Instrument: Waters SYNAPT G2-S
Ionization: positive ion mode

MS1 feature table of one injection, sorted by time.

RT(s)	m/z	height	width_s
556	189.058	6.5e2	2
559	231.635	7.3e2	4
559	238.155	2.4e3	4
559	408.219	6.4e2	5
564	477.265	6.3e2	1
572	408.218	7.5e2	2
577	408.221	6.5e2	9
577	407.221	1.4e3	24
579	161.027	8.9e2	27
579	477.263	7.1e2	3
580	237.636	7.1e2	7
582	477.265	7.2e2	1
593	237.635	8.4e2	1
595	434.232	7.9e2	2
597	477.265	7.6e2	2
603	434.236	8.0e2	1
603	355.130	7.2e2	2
603	268.162	6.2e2	1
605	432.253	1.0e3	7
606	189.058	7.1e2	7
607	477.263	8.2e2	22
610	231.635	8.1e2	16
617	302.197	6.4e2	3
618	147.011	5.4e3	165
621	352.197	6.3e2	12
625	433.237	1.1e3	17
629	408.223	6.1e2	7
629	352.198	6.3e2	5
632	229.051	4.6e3	185
632	463.248	6.6e2	7
635	237.636	8.3e2	7
636	449.232	6.6e2	7
637	408.221	7.9e2	5
637	355.130	6.2e2	7
638	161.027	8.5e2	14
652	69.034	6.2e2	9
655	463.248	8.8e2	11
656	432.253	1.2e3	15
660	434.235	1.0e3	6
669	463.244	8.9e2	1
669	351.195	4.5e3	63
669	204.160	8.3e2	7
673	432.253	1.6e3	27
678	189.058	6.4e2	5
678	407.221	3.2e3	62
678	352.198	1.0e3	24
684	408.223	9.1e2	15
688	161.027	7.5e2	5
696	478.265	6.3e2	3
696	448.247	6.3e2	3
704	189.058	6.8e2	2
707	291.138	7.1e2	3
713	245.162	6.4e2	5
715	352.198	6.3e2	1
715	434.241	8.9e2	2
718	434.237	9.2e2	26
724	477.264	1.8e3	2
725	493.258	8.9e2	8
729	489.273	6.2e2	7
729	434.231	6.4e2	1
735	418.237	6.5e2	6
736	98.976	6.3e2	17
737	434.238	1.1e3	11
739	463.249	1.4e3	3
740	291.138	6.6e2	5
741	433.255	6.6e2	1
744	463.248	1.7e3	42
748	477.263	2.6e3	28
748	432.253	2.6e3	16
750	449.232	1.2e3	22
751	433.255	8.4e2	2
751	423.252	6.7e2	13
754	434.238	9.8e2	18
760	223.095	1.2e3	7
761	520.367	9.6e2	5
761	60.081	6.2e2	7
761	262.192	4.0e3	9
761	85.029	6.4e3	10
762	519.364	3.4e3	4
762	144.103	8.0e2	9
762	260.186	3.4e5	9
762	282.168	9.4e2	7
762	201.113	1.2e4	9
767	260.129	7.2e2	1
773	464.252	6.8e2	5
774	493.257	8.6e2	6
776	229.051	1.3e3	29
780	478.269	8.2e2	1
782	434.247	6.5e2	1
784	449.232	1.1e3	20
784	464.250	8.2e2	10
790	271.202	6.3e2	17
790	407.221	1.1e3	28
791	325.196	7.8e2	4
793	351.195	1.7e3	58
795	435.235	6.5e2	1
796	433.257	1.1e3	8
798	432.281	6.2e2	4
802	493.258	1.0e3	11
803	423.253	9.5e2	18
804	407.221	1.0e3	16
804	435.239	6.2e2	2
806	519.321	6.5e2	4
806	479.268	6.8e2	2
808	464.246	1.1e3	1
808	435.249	6.4e2	9
808	485.280	6.7e2	13
811	479.262	9.3e2	3
817	381.287	6.2e2	8
817	435.244	1.1e3	1
817	479.266	9.2e2	8
818	418.237	1.9e3	17
819	562.315	1.1e3	6
822	432.204	6.2e2	2
823	475.247	9.5e2	12
823	544.305	7.6e2	9
823	388.178	6.8e2	6
824	325.196	7.0e2	15
825	381.287	9.4e2	8
827	387.195	7.2e2	9
827	419.222	6.3e2	7
827	476.307	8.6e2	4
828	434.258	8.3e2	4
829	463.247	8.0e3	46
830	435.254	8.8e2	2
830	476.278	7.0e2	17
830	449.232	6.4e2	7
831	435.234	8.1e2	5
831	303.070	6.4e2	3
831	419.221	7.8e2	2
831	489.266	6.2e2	12
832	435.246	1.3e3	5
832	435.254	6.6e2	2
833	221.030	7.9e2	8
834	465.251	6.6e2	4
835	435.238	1.8e3	2
835	435.246	2.1e3	4
836	489.268	7.7e2	2
836	419.228	8.0e2	1
837	432.253	2.1e4	48
838	387.195	1.3e3	7
838	563.317	7.6e2	5
840	560.300	7.1e2	4
842	503.290	7.0e2	11
843	435.233	1.1e3	2
843	435.241	2.0e3	4
844	520.330	1.2e3	6
845	296.193	6.5e2	1
845	465.250	6.3e2	4
845	476.248	7.7e2	15
846	539.245	6.8e2	2
846	503.294	6.2e2	2
847	479.265	2.6e3	13
847	430.237	9.3e2	23
847	435.245	2.3e3	2
849	231.635	7.0e2	4
849	545.306	6.1e2	6
849	476.251	7.0e2	1
849	485.279	1.2e3	11
850	434.261	9.4e2	3
850	620.303	6.6e2	4
850	435.231	8.8e2	3
851	433.238	2.7e4	45
851	371.200	7.9e2	5
852	419.222	8.3e2	5
856	231.636	1.3e3	6
856	478.266	8.3e3	52
856	432.205	1.3e3	16
856	507.321	3.2e3	10
857	254.164	3.8e3	18
857	388.179	1.2e3	26
857	435.252	1.2e3	5
857	564.359	1.1e3	2
857	472.286	6.7e2	2
857	562.316	2.4e3	41
857	435.239	2.1e3	7
857	254.666	1.3e3	8
859	508.324	1.2e3	7
861	476.249	7.9e2	8
862	237.635	9.5e2	13
862	381.286	2.0e3	13
862	519.321	3.6e3	18
862	435.250	1.2e3	1
862	434.259	7.2e2	2
863	545.304	9.3e2	2
863	486.284	6.8e2	2
863	260.164	2.9e3	14
863	475.247	2.0e3	46
864	435.236	1.4e3	6
865	434.260	9.4e2	10
865	371.200	6.5e2	8
865	435.253	1.0e3	9
868	608.385	7.2e2	5
868	564.328	6.3e2	7
869	435.240	1.8e3	9
871	464.251	6.2e2	6
872	476.250	7.8e2	9
872	433.259	3.0e3	13
873	435.246	1.4e3	2
873	563.318	7.5e2	8
